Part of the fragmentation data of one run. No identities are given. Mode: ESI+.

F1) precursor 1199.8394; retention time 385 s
357.2683	4
415.2723	100
416.2778	18
433.2833	14
434.2896	5
807.5585	5

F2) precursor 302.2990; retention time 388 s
81.0686	5
88.0742	11
93.0691	4
95.0832	6
97.0617	4
106.0828	4
109.0641	5
111.0390	7
111.0759	5
113.0571	9
121.0988	5
123.0790	7
135.0766	13
137.0908	7
139.0032	9
167.0660	4
173.0948	5
175.0234	6
209.1125	4
258.2726	4
284.2907	13
302.3000	100

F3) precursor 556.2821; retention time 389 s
121.0993	3
123.0389	4
123.0780	3
137.0935	4
149.0921	7
165.0876	100
166.0914	11
181.0796	4
231.2018	3
237.1049	5
245.0417	24
312.2455	5
324.2459	12

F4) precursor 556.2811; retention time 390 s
97.0623	3
123.0381	15
123.0779	5
137.0549	7
139.0045	3
149.0935	7
165.0878	100
166.0914	13
179.0631	3
179.1038	4
181.0781	6
193.0803	4
197.0778	5
209.0730	5
223.0907	4
235.1241	3
237.1045	8
245.0430	26
246.0437	3
251.1191	5
253.1341	4
255.1103	4
269.1327	3
295.1421	5
309.1229	4
309.1632	4
311.1376	5
312.2535	4
324.2472	11

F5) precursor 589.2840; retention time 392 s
123.0396	5
137.0549	3
181.0799	4
215.0115	100
216.0144	7
255.1140	3
343.1571	4
397.2623	13
398.2687	6
589.2834	19

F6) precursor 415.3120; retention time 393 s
95.0836	8
97.0992	6
105.0678	8
107.0834	10
109.0992	7
119.0832	11
121.0983	8
123.1141	6
131.0833	8
133.0983	14
135.1143	9
145.0983	25
147.1139	10
157.0983	8
159.1132	22
161.1295	11
171.1134	12
173.1287	16
175.1438	6
185.1284	8
187.1438	7
199.1443	11
213.1596	20
215.1746	8
227.1740	18
239.1737	8
241.1886	10
253.1894	6
254.1973	10
255.2051	15
287.1949	6
289.2090	10
303.2253	7
315.2249	8
397.3018	100
398.3057	25

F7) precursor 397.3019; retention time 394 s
81.0683	13
93.0667	7
95.0834	7
105.0681	12
107.0834	16
109.0988	8
119.0833	18
121.0976	16
131.0838	12
133.0974	35
135.1153	11
143.0830	8
145.0986	33
147.1146	17
159.1131	29
161.1301	25
171.1115	11
173.1298	23
185.1283	13
187.1445	13
199.1456	15
201.1626	12
209.0744	12
213.1586	28
215.1758	11
227.1745	16
239.1749	8
241.1900	20
253.1889	9
254.1973	7
255.2046	22
256.2087	7
287.1968	8
289.2101	16
303.2227	12
397.3017	100

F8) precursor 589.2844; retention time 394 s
111.0770	3
123.0391	6
193.0796	4
195.0972	5
197.0755	4
209.0740	4
215.0121	100
216.0148	6
255.1164	4
329.1504	4
397.2646	10
589.2852	15

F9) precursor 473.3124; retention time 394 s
95.0840	2
109.0986	3
115.0734	2
121.0608	3
123.0400	5
123.0775	4
125.0196	2
135.1149	2
137.0548	3
137.0926	2
139.1079	2
147.1106	2
153.0877	2
161.1303	2
163.1438	2
165.0883	5
169.0835	2
177.0910	2
181.0789	2
183.0616	2
193.0841	2
195.0957	2
197.0749	3
209.0735	6
211.0875	2
237.1001	2
239.0892	2
247.1263	2
267.1176	2
283.1094	2
397.2996	2
431.2336	3
449.2516	2
471.2094	2
471.2982	16
473.3142	100

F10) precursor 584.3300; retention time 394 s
97.0616	13
123.0391	40
123.0807	12
133.0959	13
135.0771	12
137.0543	16
163.1457	14
164.0765	11
165.0879	12
175.1460	11
181.0785	23
183.0602	13
193.0790	16
193.1172	20
195.0945	17
197.0772	13
209.0739	39
215.0129	57
219.0965	14
223.0903	16
229.1929	11
235.1253	11
237.1063	25
247.1631	11
253.0978	16
255.1149	16
265.0979	14
267.1148	22
283.1094	16
295.1101	11
295.1482	11
309.1581	14
339.1275	12
353.1503	12
357.2719	100
358.2740	34

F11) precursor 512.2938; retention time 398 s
97.0647	4
99.0421	4
107.0837	6
123.0387	10
126.0196	25
137.0572	9
139.0052	4
151.0719	100
152.0748	11
157.0132	4
165.0873	6
175.1071	9
177.0873	7
181.0809	11
189.1253	8
191.1028	14
193.0783	6
195.0931	5
197.0752	8
205.1167	6
207.1283	4
209.0741	10
211.0908	4
237.1069	6
249.1050	4
251.1190	4
253.1014	4
253.1372	4
265.1381	4
267.1159	10
281.1309	5
311.1398	5
325.1588	5
369.2746	4
374.2282	7
387.2831	5

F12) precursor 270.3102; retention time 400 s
79.0549	2
102.1256	3
105.0677	1
111.0798	1
123.0786	2
157.0157	1
184.2038	3
186.2183	32
187.2226	5
209.1120	1
270.3106	100

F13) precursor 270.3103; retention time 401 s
81.0688	1
85.0994	1
93.0677	1
100.1094	1
102.1255	3
105.0680	1
123.0793	2
131.0021	1
135.0769	1
151.0718	1
158.1870	1
184.2033	4
186.2187	27
187.2210	5
270.3097	100

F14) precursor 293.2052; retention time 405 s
95.0842	5
105.0674	8
109.0610	5
111.0764	6
121.0607	9
121.0992	6
123.0415	9
123.0796	12
131.0817	6
133.0976	12
135.0767	13
139.0695	5
144.0881	7
146.1025	5
147.1131	5
157.0146	6
161.0939	7
163.0705	11
164.1159	6
165.1219	7
179.0638	13
207.0910	7
233.1074	5
235.1264	16
237.1051	20
249.1830	10
293.2059	100

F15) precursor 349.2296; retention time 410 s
77.0377	4
97.0623	11
109.0607	4
109.1004	4
115.0055	3
119.0822	10
121.0965	3
123.0387	8
123.0796	17
135.1166	4
137.0931	4
139.0055	4
147.0759	4
149.0182	3
159.1150	4
165.0873	100
166.0912	9
171.0293	8
175.0235	5
175.1099	4
179.1021	6
195.0913	5
197.0406	4
205.1165	4
277.1393	5
289.2126	4
291.1217	5
293.1328	12
347.1748	7
347.2520	13
349.2297	20

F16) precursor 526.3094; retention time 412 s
109.0981	5
121.0610	8
123.0384	11
123.0804	5
126.0193	8
137.0546	5
137.0920	8
139.0717	7
163.0692	6
165.0881	100
166.0908	20
177.0855	7
181.0797	11
193.0807	6
195.0954	5
197.0738	6
207.0950	9
209.0726	10
210.0804	6
221.1068	8
222.0778	5
223.0865	6
237.1057	12
251.1196	7
253.1378	10
255.1175	7
265.0982	7
267.1119	8
277.0997	6
281.1303	6
283.1120	7
295.1110	4
311.1422	4
323.1381	5
325.1545	6
339.1746	5

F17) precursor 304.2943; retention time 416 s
91.0527	91
92.0563	8
212.2333	100
213.2370	12
304.2949	70

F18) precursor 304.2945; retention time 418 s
91.0528	100
92.0557	6
212.2334	93
213.2368	9
304.2944	72

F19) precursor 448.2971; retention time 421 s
95.0844	5
97.0640	6
99.0449	6
109.1000	4
123.0383	5
123.0786	15
123.1140	5
125.0568	3
129.0375	3
135.0761	7
136.0419	3
137.0570	58
137.0950	6
139.0037	6
149.0928	4
151.0719	7
153.0147	3
157.0140	7
161.0932	13
161.1316	3
163.0717	17
163.1441	6
165.0883	11
167.0680	5
170.0918	3
175.1088	6
177.0880	100
178.0909	8
179.1018	3
191.1038	29
223.0918	5
259.1616	4
312.2507	13
373.2690	12
374.2731	3
445.2973	7

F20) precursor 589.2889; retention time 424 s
123.0388	8
123.0784	5
137.0556	8
180.0988	57
181.0803	5
181.1018	9
197.0775	7
209.0755	5
237.1060	4
255.1163	4
267.1139	3
271.1380	3
299.1344	100
300.1377	22
301.1495	68
302.1528	10
303.1646	31
304.1678	5
327.1333	3
329.1499	5
343.1653	5
464.2101	11
465.2074	4
466.2232	7
467.2299	3
587.2945	3

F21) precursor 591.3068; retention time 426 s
180.0987	45
181.1024	5
299.1334	25
300.1376	4
301.1497	100
302.1530	19
303.1641	20
304.1675	5
466.2256	11
467.2291	4

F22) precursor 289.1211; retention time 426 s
79.0515	8
93.0719	10
97.0625	9
99.0446	6
107.0847	11
109.0628	16
111.0422	5
119.0805	8
121.0983	12
123.0772	15
125.0951	7
127.0739	6
137.0939	13
139.0068	9
139.1122	5
147.0802	7
151.1114	8
152.1159	6
153.0173	5
153.0879	8
163.0271	5
169.0842	7
193.0457	6
287.1040	9
289.1212	100

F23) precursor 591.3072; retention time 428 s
180.0987	38
181.1028	5
299.1349	8
301.1500	100
302.1523	20
303.1642	17
466.2258	12
467.2299	3

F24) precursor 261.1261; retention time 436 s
105.0690	10
109.0993	7
119.0851	7
123.0800	8
157.0125	6
161.0054	7
259.1093	16
261.1273	100

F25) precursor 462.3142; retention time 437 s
93.0688	4
95.0846	4
97.0629	5
99.0397	3
109.0991	4
121.0993	4
123.0392	8
123.0785	8
137.0960	5
149.1293	4
151.0728	100
152.0775	12
161.0916	4
165.0879	6
175.1098	4
177.0873	10
179.1015	4
189.1249	6
191.1036	22
205.1211	6
255.1179	4
269.1302	3
312.2475	4
324.2498	3
387.2820	4
403.2811	4
459.3276	3

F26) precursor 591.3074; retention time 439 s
123.0398	4
123.0781	5
124.0739	4
137.0555	4
180.0988	72
181.1026	6
197.0752	4
255.1167	3
297.1216	4
299.1343	72
300.1385	12
301.1502	100
302.1524	19
303.1648	28
304.1715	4
329.1545	3
343.1648	3
464.2103	11
465.2102	3
466.2241	7
467.2322	5

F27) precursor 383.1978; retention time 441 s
95.0842	4
99.0434	2
109.0991	2
111.0795	3
121.0619	2
123.0398	4
123.0758	3
135.0773	2
135.1125	2
137.0547	2
137.0936	2
139.0745	2
147.1163	1
163.0698	2
165.0870	2
171.0309	2
179.0631	2
179.1029	2
181.0797	4
183.0605	2
193.0800	2
195.0946	2
197.0757	3
207.0591	3
209.0741	5
223.0908	3
237.1032	5
253.0646	2
255.1110	2
267.1164	8
281.1302	8
323.1431	3
327.1361	23
328.1421	3
381.1885	2
383.1977	100

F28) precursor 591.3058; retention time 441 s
123.0409	6
123.0779	5
124.0739	4
137.0551	4
180.0996	63
181.0828	4
181.1015	7
195.0958	3
197.0749	5
211.0924	4
251.1219	4
255.1164	4
295.1491	3
299.1347	81
300.1370	13
301.1502	100
302.1533	20
303.1650	38
304.1687	8
329.1520	7
383.1979	3
464.2109	11
465.2144	5
466.2263	13
467.2318	6
589.3728	4

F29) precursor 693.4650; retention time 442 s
123.0390	5
137.0551	3
139.0724	2
163.0707	2
165.0874	2
181.0796	3
183.0585	2
193.0813	2
197.0751	4
209.0744	3
211.0934	3
237.1067	3
239.0863	3
253.1041	2
255.1140	2
267.1149	2
271.1021	2
277.1372	2
295.1507	2
309.1208	2
311.1406	3
329.1514	3
330.1519	2
333.1648	2
335.1420	2
335.1787	3
335.2107	3
337.1229	2
337.1579	3
349.1877	2
379.1677	2
383.1968	20
384.2025	5
385.1807	4
691.3484	2
693.4648	100

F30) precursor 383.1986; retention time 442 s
121.0621	1
121.0977	1
123.0393	2
123.0779	2
137.0556	1
139.0711	1
181.0807	2
195.1000	1
207.0587	4
209.0744	1
211.0563	1
225.0687	1
237.1041	1
251.1203	1
253.0644	1
255.1198	1
267.1168	11
268.1194	1
271.0733	2
281.1314	10
282.1358	1
285.1273	1
309.1241	1
327.1359	22
328.1388	2
381.1801	1
383.1980	100

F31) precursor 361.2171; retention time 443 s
111.0061	24
129.0161	100
130.0194	5
139.0004	23
157.0104	4
185.0780	23

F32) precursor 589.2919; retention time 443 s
123.0405	8
123.0790	6
124.0739	4
137.0552	6
180.0996	59
181.0810	5
181.1013	5
197.0751	4
209.0760	4
211.0919	3
223.0880	3
237.1069	4
255.1154	3
267.1157	3
283.1092	3
299.1351	100
300.1384	12
301.1496	63
302.1517	13
303.1655	25
304.1683	5
329.1515	4
341.1538	3
383.1974	3
464.2116	9
466.2245	8

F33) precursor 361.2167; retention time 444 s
87.0076	3
109.1000	3
111.0054	26
111.0798	4
123.0792	5
129.0166	100
130.0192	5
139.0007	23
157.0112	5
185.0780	23

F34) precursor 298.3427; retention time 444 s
71.0837	1
91.0540	1
95.0848	1
97.0634	1
105.0680	1
109.0617	1
109.1012	1
111.0426	1
119.0831	1
121.0992	1
123.0787	1
133.0994	1
135.1138	1
137.0934	1
139.0772	1
147.1166	1
149.0926	1
156.1726	2
158.1883	11
159.1899	2
161.1281	1
163.1125	1
165.0857	1
173.1298	1
184.2042	1
186.2191	12
187.2216	2
209.0753	1
223.0913	1
282.0464	1
298.3424	100

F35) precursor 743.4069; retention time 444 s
97.0636	6
123.0402	19
123.0775	8
137.0558	11
151.0702	5
165.0506	6
177.0834	5
179.0624	5
179.1038	5
181.0816	8
193.0773	7
195.0967	7
197.0762	13
209.0738	7
223.0905	8
237.1049	12
251.0882	5
251.1257	8
253.0988	5
255.1140	9
267.1160	10
311.1429	6
323.1416	7
327.1359	7
329.1528	5
341.1510	5
381.1850	12
383.1984	100
384.2025	25
385.1764	9
397.1765	5
427.1793	5
441.2010	6
443.2149	5
740.3760	6
741.3611	6

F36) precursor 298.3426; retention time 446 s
81.0686	1
85.0654	1
85.1000	1
93.0674	1
95.0450	1
95.0848	1
97.0647	1
99.0797	1
107.0825	1
109.1009	1
113.0569	1
121.0994	1
123.0780	2
123.1145	1
133.0976	1
135.1138	1
137.0537	1
139.0094	1
149.0909	1
149.1305	1
153.0923	1
156.1714	2
157.0167	1
158.1875	13
159.1129	1
159.1922	2
165.0879	1
175.0253	1
179.1016	1
180.0728	1
184.2030	2
186.2188	14
187.2210	1
201.1594	1
261.2199	1
298.3428	100

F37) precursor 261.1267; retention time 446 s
98.9737	10
115.0739	5
120.0817	5
123.0784	11
139.0036	6
145.0154	5
211.0070	5
259.1140	19
261.1279	100

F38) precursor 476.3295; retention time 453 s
95.0850	5
96.0866	5
97.0639	7
109.0630	4
111.0808	5
119.0834	6
121.0995	4
123.0393	14
123.0788	21
123.1150	5
137.0546	8
137.0933	6
138.0630	5
139.0758	7
149.0932	4
163.0715	8
165.0880	100
166.0926	9
169.0820	7
173.0754	6
181.0822	9
191.1024	5
193.0771	5
193.1174	4
195.0966	6
197.0768	12
211.0884	5
237.1074	4
251.1224	4
255.1160	4
267.1092	6
269.1323	5
293.1323	5
329.1500	5
473.3363	76
474.3438	39

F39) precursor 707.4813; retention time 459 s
97.0634	1
109.0613	1
121.0618	1
123.0405	2
123.0781	1
137.0567	1
139.0749	1
179.0648	1
179.1001	1
181.0800	1
183.0610	1
193.0804	1
195.0971	1
197.0756	2
209.0769	1
211.0915	1
221.0750	1
223.0913	1
235.1286	1
237.1127	2
255.1168	1
271.1095	1
291.1561	1
295.1483	2
323.1418	1
329.1555	1
341.1504	1
353.1521	1
365.1503	1
369.1816	1
379.1684	1
387.1914	1
403.1944	1
705.3899	1
705.4408	1
707.4814	100

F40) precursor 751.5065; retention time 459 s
97.0623	2
99.0429	1
113.0608	1
121.0616	1
123.0412	2
123.0767	1
137.0549	2
169.0835	1
179.1018	1
181.0851	1
195.0997	1
197.0768	2
209.0762	2
211.0912	1
237.1073	1
249.1060	1
251.1239	1
253.0986	1
255.1186	1
265.1019	1
277.1399	1
311.1429	1
329.1525	1
337.1562	1
369.1487	1
379.2011	1
381.1797	1
393.1761	1
403.1877	2
405.1921	1
407.2421	1
421.2535	1
431.1766	1
748.3868	1
749.3489	1
751.5068	100

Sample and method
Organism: Homo sapiens
Acquired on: maXis
Material: feces (swab extract)
Method: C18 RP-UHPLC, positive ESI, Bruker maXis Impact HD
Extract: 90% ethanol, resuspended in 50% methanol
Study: feeding study
MassIVE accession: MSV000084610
